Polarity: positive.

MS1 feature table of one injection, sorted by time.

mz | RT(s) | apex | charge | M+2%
569.587 | 1042 | 4.7e1 | - | -
504.458 | 1042 | 3.8e1 | - | -
575.403 | 1042 | 2.9e1 | - | -
103.956 | 1042 | 2.3e1 | - | -
1006.741 | 1042 | 2.2e1 | - | -
147.936 | 1042 | 2.0e1 | - | -
595.602 | 1042 | 7.6e1 | - | -
672.634 | 1042 | 7.3e1 | 1 | -
597.612 | 1042 | 6.8e1 | - | -
563.538 | 1042 | 6.6e1 | - | -
702.677 | 1042 | 6.2e1 | - | -
694.493 | 1042 | 4.8e1 | - | -
469.918 | 1042 | 4.1e1 | - | -
585.511 | 1042 | 3.3e1 | - | -
429.311 | 1042 | 2.4e1 | - | -
357.260 | 1042 | 2.4e1 | - | -
476.426 | 1042 | 2.2e1 | - | -
102.091 | 1042 | 2.1e1 | - | -
626.586 | 1043 | 7.0e1 | - | -
549.516 | 1043 | 6.1e1 | - | -
601.538 | 1043 | 6.0e1 | - | -
575.524 | 1043 | 5.4e1 | - | -
605.901 | 1043 | 3.7e1 | - | -
673.892 | 1043 | 3.1e1 | - | -
478.429 | 1043 | 2.7e1 | - | -
750.523 | 1043 | 2.5e1 | - | -
619.586 | 1043 | 7.3e1 | - | -
600.542 | 1043 | 6.5e1 | - | -
511.500 | 1043 | 3.8e1 | - | -
545.480 | 1043 | 3.7e1 | - | -
695.689 | 1043 | 3.7e1 | - | -
583.597 | 1044 | 5.6e1 | - | -
532.482 | 1044 | 5.4e1 | - | -
559.487 | 1044 | 3.8e1 | - | -
668.611 | 1044 | 3.7e1 | - | -
537.914 | 1044 | 3.3e1 | - | -
746.739 | 1044 | 3.0e1 | - | -
498.503 | 1044 | 4.6e1 | - | -
728.700 | 1044 | 4.2e1 | - | -
519.467 | 1044 | 3.1e1 | - | -
653.565 | 1044 | 2.7e1 | - | -
431.927 | 1044 | 1.6e1 | - | -
1178.745 | 1044 | 1.3e1 | - | -
506.468 | 1045 | 5.4e1 | - | -
684.633 | 1045 | 5.4e1 | - | -
821.593 | 1045 | 3.2e1 | - | -
748.749 | 1045 | 2.1e1 | - | -
242.919 | 1045 | 1.5e1 | - | -
692.705 | 1045 | 6.7e1 | - | -
572.518 | 1045 | 5.9e1 | - | -
675.666 | 1045 | 4.4e1 | - | -
530.461 | 1045 | 3.3e1 | - | -
197.974 | 1045 | 2.8e1 | - | -
217.105 | 1045 | 1.6e1 | - | -
628.576 | 1046 | 7.1e1 | - | -
525.518 | 1046 | 4.7e1 | - | -
663.454 | 1046 | 3.4e1 | - | -
974.841 | 1046 | 2.7e1 | - | -
304.976 | 1046 | 2.5e1 | - | -
197.979 | 1046 | 2.0e1 | - | -
472.477 | 1046 | 2.0e1 | - | -
502.444 | 1046 | 1.9e1 | - | -
369.283 | 1046 | 1.9e1 | - | -
587.523 | 1046 | 5.1e1 | - | -
625.651 | 1046 | 4.7e1 | - | -
511.502 | 1046 | 3.5e1 | - | -
495.469 | 1046 | 3.3e1 | - | -
528.446 | 1046 | 1.8e1 | - | -
652.672 | 1047 | 7.6e1 | - | -
534.499 | 1047 | 7.5e1 | - | -
611.625 | 1047 | 6.0e1 | - | -
539.528 | 1047 | 5.8e1 | - | -
641.564 | 1047 | 3.0e1 | - | -
938.750 | 1047 | 2.6e1 | - | -
974.818 | 1047 | 2.5e1 | - | -
556.482 | 1047 | 2.3e1 | - | -
614.565 | 1047 | 7.7e1 | - | -
560.515 | 1047 | 7.6e1 | - | -
692.694 | 1047 | 7.2e1 | - | -
484.479 | 1047 | 4.8e1 | - | -
535.502 | 1047 | 4.7e1 | - | -
533.473 | 1047 | 4.2e1 | - | -
726.685 | 1047 | 3.6e1 | - | -
703.676 | 1047 | 3.4e1 | - | -
877.840 | 1047 | 2.1e1 | - | -
513.517 | 1047 | 2.0e1 | - | -
407.343 | 1047 | 1.8e1 | - | -
642.592 | 1048 | 7.2e1 | - | -
553.549 | 1048 | 7.0e1 | - | -
647.624 | 1048 | 6.7e1 | - | -
508.481 | 1048 | 6.2e1 | - | -
570.584 | 1048 | 6.0e1 | - | -
694.713 | 1048 | 5.1e1 | - | -
639.661 | 1048 | 4.9e1 | - | -
401.941 | 1048 | 3.4e1 | - | -
758.736 | 1048 | 2.3e1 | - | -
625.531 | 1048 | 2.3e1 | - | -
485.371 | 1048 | 1.6e1 | - | -
633.610 | 1048 | 7.3e1 | - | -
704.699 | 1048 | 7.2e1 | - | -
